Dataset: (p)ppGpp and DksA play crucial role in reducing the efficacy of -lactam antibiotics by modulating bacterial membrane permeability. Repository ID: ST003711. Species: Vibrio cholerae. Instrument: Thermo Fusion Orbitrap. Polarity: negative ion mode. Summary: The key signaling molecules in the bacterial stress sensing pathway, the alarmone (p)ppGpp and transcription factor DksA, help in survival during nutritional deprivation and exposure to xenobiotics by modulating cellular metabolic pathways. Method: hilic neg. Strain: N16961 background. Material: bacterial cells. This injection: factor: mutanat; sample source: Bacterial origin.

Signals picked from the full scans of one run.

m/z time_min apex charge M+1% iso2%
356.9831 2.33 5.8e4 - - -
354.9861 2.33 5.2e4 - - -
980.0146 2.33 4.8e4 - - -
981.3456 2.33 4.5e4 1 28 -
784.3375 2.33 4.4e4 - - -
411.9834 2.33 4.1e4 - - -
517.9899 2.33 4.0e4 - - -
250.9766 2.33 3.8e4 - - -
840.6694 2.33 3.7e4 - - -
730.0031 2.33 3.7e4 - - -
676.9995 2.33 3.7e4 - - -
766.6699 2.33 3.6e4 - - -
982.0118 2.33 3.6e4 - - -
408.9878 2.33 3.0e4 - - -
357.9816 2.33 3.0e4 - - -
490.4897 2.33 2.8e4 - - -
660.6632 2.33 2.8e4 - - -
489.4913 2.33 2.7e4 - - -
782.3403 2.33 2.7e4 - - -
410.9849 2.33 2.6e4 - - -
479.9917 2.33 2.5e4 - - -
445.9874 2.33 2.5e4 - - -
642.3299 2.33 2.5e4 - - -
381.4876 2.33 2.3e4 - - -
466.9837 2.33 2.2e4 - - -
925.6798 2.33 2.1e4 - - -
802.6711 2.33 1.9e4 - - -
434.4910 2.33 1.8e4 - - -
623.9960 2.33 1.8e4 - - -
146.9669 2.33 1.8e4 - - -
604.9976 2.33 1.8e4 - - -
764.0071 2.33 1.7e4 - - -
875.3393 2.33 1.7e4 - - -
679.6626 2.33 1.7e4 - - -
928.3430 2.33 1.7e4 - - -
877.2598 2.33 1.7e4 2 88 -
554.6567 2.33 1.7e4 - - -
804.6688 2.33 1.6e4 - - -
905.2585 2.33 1.6e4 - - -
819.0073 2.33 1.6e4 - - -
932.2599 2.33 1.5e4 2 99 -
587.3295 2.33 1.5e4 - - -
747.6703 2.33 1.4e4 - - -
876.0054 2.33 1.4e4 - - -
487.4941 2.33 1.3e4 - - -
979.6814 2.33 1.3e4 - - -
624.6621 2.33 1.1e4 - - -
117.0555 2.33 8.8e3 - - -
870.0142 2.33 8.6e3 - - -
248.9795 2.36 5.6e4 - - -
407.9893 2.36 5.5e4 - - -
500.3221 2.36 5.5e4 - - -
331.4800 2.36 5.4e4 - - -
497.6595 2.36 5.1e4 - - -
355.9845 2.36 4.9e4 - - -
246.9825 2.36 3.7e4 - - -
516.6584 2.36 3.5e4 3 55 -
677.6654 2.36 3.3e4 - - -
91.9665 2.36 3.3e4 - - -
383.4847 2.36 3.3e4 - - -
302.9813 2.36 3.2e4 - - -
199.9703 2.36 3.0e4 - - -
358.9801 2.36 3.0e4 - - -
299.9857 2.36 2.9e4 - - -
835.5105 2.36 2.9e4 - - -
496.9937 2.36 2.8e4 - - -
384.4832 2.36 2.8e4 - - -
444.6561 2.36 2.6e4 - - -
110.9167 2.36 2.5e4 - - -
318.0613 2.36 2.5e4 - - -
305.9769 2.36 2.3e4 - - -
446.6532 2.36 2.3e4 - - -
491.4882 2.36 2.1e4 - - -
438.4852 2.36 2.0e4 - - -
482.6544 2.36 1.9e4 - - -
930.7629 2.36 1.9e4 1 90 -
275.4812 2.36 1.9e4 - - -
426.9883 2.36 1.8e4 - - -
353.9875 2.36 1.8e4 - - -
496.3280 2.36 1.6e4 - - -
836.3427 2.36 1.5e4 - - -
945.2612 2.36 1.5e4 2 86 -
458.9956 2.36 1.5e4 - - -
405.9922 2.36 1.4e4 - - -
606.3288 2.36 1.4e4 - - -
839.7541 2.36 1.4e4 - - -
252.9736 2.36 1.3e4 - - -
428.9855 2.36 1.3e4 - - -
385.4818 2.36 1.3e4 - - -
691.3390 2.36 1.3e4 - - -
277.4782 2.36 1.3e4 - - -
413.9805 2.36 1.2e4 - - -
769.3329 2.36 1.2e4 - - -
542.4944 2.36 1.1e4 - - -
425.6568 2.36 1.1e4 - - -
878.7571 2.36 1.1e4 - - -
699.3268 2.36 1.0e4 - - -
502.3192 2.36 1.0e4 - - -
178.9495 2.36 9.5e3 - - -
933.2589 2.36 8.1e3 2 117 -
363.0721 2.36 7.9e3 - - -
96.9874 2.39 5.8e4 - - -
127.0166 2.39 3.5e4 - - -
834.6784 2.39 3.1e4 3 110 -
500.9878 2.39 3.0e4 - - -
872.0107 2.39 2.8e4 - - -
218.9409 2.39 2.5e4 - - -
947.0088 2.39 2.5e4 - - -
841.0028 2.39 2.4e4 - - -
678.9969 2.39 2.2e4 - - -
890.5102 2.39 1.9e4 2 109 -
980.3473 2.39 1.7e4 - - -
944.2622 2.39 1.5e4 - - -
917.5130 2.39 1.4e4 - - -
492.4866 2.39 1.2e4 - - -
129.0137 2.39 1.1e4 - - -
410.6520 2.39 1.0e4 - - -
447.3188 2.39 9.3e3 - - -
83.0249 2.41 2.7e4 - - -
291.2098 2.41 2.3e4 - - -
220.9380 2.41 1.9e4 - - -
289.1942 2.41 1.7e4 - - -
696.3318 2.41 1.4e4 - - -
781.6749 2.41 1.3e4 - - -
215.0098 2.41 1.1e4 - - -
949.7448 2.41 9.9e3 - - -
73.0293 2.44 5.8e4 - - -
112.9991 2.44 3.3e4 - - -
319.2411 2.44 2.0e4 - - -
215.1290 2.44 1.1e4 - - -
173.0819 2.47 3.7e4 - - -
144.0665 2.47 3.3e4 - - -
130.0508 2.47 2.3e4 - - -
172.0979 2.47 1.2e4 - - -
130.9572 2.47 7.4e3 - - -
192.0666 2.47 5.8e3 - - -
142.0508 2.50 5.3e4 - - -
129.0192 2.50 5.1e4 - - -
159.0662 2.50 4.0e4 - - -
72.9929 2.50 1.5e4 - - -
143.0348 2.50 1.5e4 - - -
131.0712 2.50 1.4e4 - - -
176.0386 2.50 1.2e4 - - -
843.7375 2.50 1.1e4 - - -
132.8862 2.50 1.1e4 - - -
157.0505 2.50 1.1e4 - - -
147.0297 2.50 1.1e4 - - -
133.0142 2.50 1.0e4 - - -
846.9795 2.50 9.8e3 - - -
144.9917 2.50 9.0e3 - - -
158.0821 2.53 5.2e4 - - -
98.0246 2.53 4.5e4 - - -
146.8666 2.53 4.0e4 - - -
144.8696 2.53 3.4e4 - - -
130.8891 2.53 3.0e4 - - -
128.8920 2.53 2.9e4 - - -
145.0869 2.53 1.7e4 - - -
148.8637 2.53 1.4e4 - - -
158.8466 2.53 1.2e4 - - -
159.1026 2.53 1.2e4 - - -
113.0606 2.53 1.2e4 - - -
146.0458 2.53 1.1e4 - - -
161.8423 2.53 1.0e4 - - -
135.0504 2.53 9.3e3 - - -
100.0038 2.53 6.6e3 - - -
164.8394 2.56 5.9e4 - - -
115.0035 2.56 5.7e4 - - -
134.0471 2.56 4.4e4 - - -
287.0555 2.56 4.4e4 - - -
158.9390 2.56 3.7e4 - - -
112.0402 2.56 2.6e4 - - -
166.8347 2.56 2.3e4 - - -
123.0215 2.56 2.0e4 - - -
289.0525 2.56 1.7e4 - - -
144.0301 2.56 1.6e4 - - -
166.8364 2.56 1.6e4 - - -
222.9681 2.56 1.4e4 - - -
262.0394 2.56 1.3e4 - - -
185.0819 2.56 1.2e4 - - -
156.0301 2.56 9.7e3 - - -
158.0458 2.56 7.9e3 - - -
173.1182 2.56 7.9e3 - - -
169.0869 2.56 6.9e3 - - -
135.0114 2.56 6.1e3 - - -
164.8361 2.59 5.9e4 - - -
300.1930 2.59 4.7e4 - - -
143.0712 2.59 4.4e4 - - -
280.0364 2.59 4.2e4 - - -
92.0252 2.59 4.2e4 - - -
257.1144 2.59 3.9e4 - - -
127.0399 2.59 3.7e4 - - -
132.8677 2.59 2.9e4 - - -
78.0347 2.59 2.8e4 - - -
99.0450 2.59 1.2e4 - - -
199.1340 2.59 1.0e4 - - -
112.0151 2.59 8.0e3 - - -
184.0615 2.59 7.6e3 - - -
270.2158 2.59 6.5e3 - - -
199.0976 2.59 6.4e3 - - -
197.0568 2.59 6.3e3 - - -
136.0281 2.62 4.1e4 - - -
112.0168 2.62 2.9e4 - - -
127.0147 2.62 2.8e4 - - -
137.8917 2.62 2.6e4 - - -
166.8605 2.62 2.4e4 - - -
118.9181 2.62 2.4e4 - - -
185.1183 2.62 1.9e4 - - -
186.8285 2.62 1.8e4 - - -
96.9219 2.62 1.3e4 - - -
366.1803 2.62 1.2e4 - - -
171.0774 2.62 1.2e4 - - -
140.0352 2.62 8.4e3 - - -
201.0255 2.62 8.0e3 - - -
167.8366 2.62 7.4e3 - - -
175.0612 2.62 5.8e3 - - -
260.7616 2.65 6.1e4 - - -
302.8992 2.65 6.0e4 - - -
304.8964 2.65 5.9e4 - - -
189.0339 2.65 5.3e4 1 12 -
322.8675 2.65 4.6e4 - - -
266.9226 2.65 4.4e4 - - -
333.0941 2.65 4.0e4 - - -
228.9425 2.65 3.9e4 - - -
162.9569 2.65 3.5e4 - - -
243.9681 2.65 2.6e4 - - -
125.0009 2.65 2.5e4 - - -
103.0399 2.65 2.5e4 - - -
286.8912 2.65 2.2e4 - - -
244.9405 2.65 2.1e4 - - -
168.8575 2.65 1.9e4 - - -
155.0460 2.65 1.6e4 - - -
225.1861 2.65 1.5e4 - - -
188.0564 2.65 1.3e4 - - -
244.7875 2.65 1.2e4 - - -
286.9253 2.65 1.2e4 - - -
172.9857 2.65 7.4e3 - - -
153.0305 2.65 6.4e3 - - -
227.1038 2.68 5.7e4 - - -
217.0031 2.68 3.1e4 - - -
268.9198 2.68 2.7e4 - - -
200.0564 2.68 2.6e4 - - -
110.0246 2.68 2.1e4 - - -
240.7933 2.68 1.9e4 - - -
352.9717 2.68 1.9e4 - - -
176.0022 2.68 1.8e4 - - -
341.0393 2.68 1.7e4 - - -
213.8892 2.68 1.5e4 - - -
244.0596 2.68 1.4e4 - - -
379.1010 2.68 1.0e4 - - -
215.8864 2.68 9.1e3 - - -
281.0878 2.68 6.3e3 - - -
192.9586 2.68 5.9e3 - - -
330.2036 2.71 5.0e4 1 19 -
208.9638 2.71 4.7e4 - - -
157.0869 2.71 4.1e4 - - -
269.2124 2.71 3.6e4 - - -
327.0238 2.71 3.2e4 - - -
242.7903 2.71 2.5e4 - - -
324.9865 2.71 2.1e4 - - -
422.3278 2.71 2.1e4 - - -
316.9950 2.71 1.6e4 - - -
434.0044 2.71 1.5e4 - - -
210.9608 2.71 1.5e4 - - -
82.9540 2.71 1.3e4 - - -
354.9690 2.71 1.2e4 - - -
192.9898 2.71 1.1e4 - - -
282.0331 2.71 1.1e4 - - -
233.0084 2.71 1.1e4 - - -
221.0668 2.71 9.9e3 - - -
398.0277 2.71 9.3e3 - - -
426.9041 2.71 5.3e3 - - -
230.1035 2.74 4.2e4 - - -
326.1108 2.74 3.4e4 - - -
132.0123 2.74 2.8e4 - - -
185.0567 2.74 2.1e4 - - -
171.9469 2.74 2.1e4 - - -
322.9886 2.74 1.9e4 - - -
360.9983 2.74 1.9e4 - - -
259.8164 2.74 1.7e4 - - -
262.7590 2.74 1.7e4 - - -
404.6324 2.74 1.5e4 - - -
135.9708 2.74 1.4e4 - - -
390.9276 2.74 1.4e4 - - -
227.0329 2.74 1.2e4 - - -
99.9256 2.74 1.2e4 - - -
338.6889 2.74 1.1e4 - - -
138.8899 2.74 8.1e3 - - -
94.9652 2.74 8.0e3 - - -
509.9342 2.74 8.0e3 - - -
200.1737 2.74 6.9e3 - - -
302.7461 2.74 6.5e3 - - -
155.0712 2.74 6.3e3 - - -
489.6612 2.74 6.3e3 - - -
158.9950 2.74 6.0e3 - - -
330.6998 2.77 5.7e4 - - -
255.8222 2.77 5.6e4 - - -
257.8193 2.77 4.8e4 - - -
316.7229 2.77 4.3e4 - - -
406.6296 2.77 3.6e4 - - -
408.6268 2.77 3.5e4 - - -
318.7201 2.77 3.4e4 - - -
336.6915 2.77 3.3e4 - - -
482.5594 2.77 3.1e4 - - -
132.9001 2.77 3.0e4 - - -
314.7259 2.77 2.7e4 - - -
322.1541 2.77 2.6e4 - - -
480.5622 2.77 2.6e4 - - -
312.0950 2.77 2.5e4 - - -
410.6241 2.77 2.3e4 - - -
390.6556 2.77 2.0e4 - - -
466.5854 2.77 2.0e4 - - -
265.1196 2.77 1.9e4 - - -
540.5181 2.77 1.6e4 - - -
558.4894 2.77 1.6e4 - - -
464.5879 2.77 1.5e4 - - -
320.7175 2.77 1.5e4 - - -
266.0896 2.77 1.4e4 - - -
554.4948 2.77 1.4e4 - - -
468.5825 2.77 1.3e4 - - -
202.9874 2.77 1.2e4 - - -
478.5651 2.77 1.1e4 - - -
486.5540 2.77 1.1e4 - - -
201.0536 2.77 1.0e4 - - -
257.2400 2.77 1.0e4 - - -
219.0875 2.77 1.0e4 - - -
388.6584 2.77 9.6e3 - - -
614.4507 2.77 9.3e3 - - -
394.6500 2.77 9.0e3 - - -
324.1512 2.77 8.7e3 - - -
300.7490 2.77 8.4e3 - - -
164.0577 2.77 7.3e3 - - -
403.3067 2.77 7.2e3 - - -
412.6215 2.77 7.2e3 - - -
245.0781 2.77 6.7e3 - - -
544.5128 2.77 6.1e3 - - -
140.9860 2.77 5.6e3 - - -
128.9594 2.80 5.2e4 - - -
91.0035 2.80 2.8e4 - - -
556.4918 2.80 2.2e4 - - -
392.6528 2.80 1.7e4 - - -
375.2754 2.80 1.5e4 - - -
115.9205 2.80 1.4e4 - - -
111.0450 2.80 1.4e4 - - -
632.4219 2.80 1.0e4 - - -
688.3835 2.80 8.7e3 - - -
459.2026 2.80 8.4e3 - - -
628.4277 2.80 8.3e3 - - -
470.5801 2.80 8.2e3 - - -
377.1832 2.80 7.1e3 - - -
616.4480 2.80 6.6e3 - - -
298.7518 2.80 6.1e3 - - -
332.0520 2.83 5.2e4 - - -
358.0548 2.83 4.9e4 - - -
316.1879 2.83 4.7e4 1 16 -
153.8685 2.83 3.7e4 - - -
384.0027 2.83 3.5e4 - - -
573.8182 2.83 2.8e4 - - -
434.9349 2.83 2.2e4 - - -
356.0175 2.83 1.5e4 - - -
161.0091 2.83 1.3e4 - - -
689.4960 2.83 9.3e3 - - -
141.0556 2.83 7.8e3 - - -
201.8021 2.83 7.4e3 - - -
401.2409 2.83 6.7e3 - - -
497.8884 2.86 6.0e4 - - -
495.8911 2.86 4.9e4 - - -
372.0704 2.86 4.5e4 - - -
571.8209 2.86 3.8e4 - - -
499.8857 2.86 2.5e4 - - -
569.8238 2.86 2.4e4 - - -
405.9845 2.86 2.3e4 - - -
155.8655 2.86 2.2e4 - - -
385.9997 2.86 2.2e4 - - -
645.7538 2.86 2.1e4 - - -
436.9320 2.86 2.1e4 - - -
425.9532 2.86 2.1e4 - - -
407.9817 2.86 2.0e4 - - -
225.0980 2.86 1.8e4 - - -
375.0449 2.86 1.8e4 - - -
481.9143 2.86 1.8e4 - - -
274.1485 2.86 1.7e4 - - -
647.7510 2.86 1.6e4 - - -
354.0196 2.86 1.6e4 - - -
326.2087 2.86 1.4e4 - - -
629.7792 2.86 1.2e4 - - -
721.6839 2.86 1.2e4 - - -
359.0711 2.86 9.3e3 - - -
234.9759 2.86 8.7e3 - - -
356.0967 2.86 8.3e3 - - -
371.2300 2.86 7.3e3 - - -
242.2209 2.86 6.2e3 - - -
390.2036 2.89 2.9e4 - - -
284.0543 2.89 2.9e4 - - -
162.0420 2.89 2.9e4 - - -
133.0141 2.89 1.4e4 - - -
538.5209 2.89 1.2e4 - - -
630.4248 2.89 1.1e4 - - -
690.3804 2.89 1.0e4 - - -
393.1911 2.89 9.4e3 - - -
560.4866 2.89 8.2e3 - - -
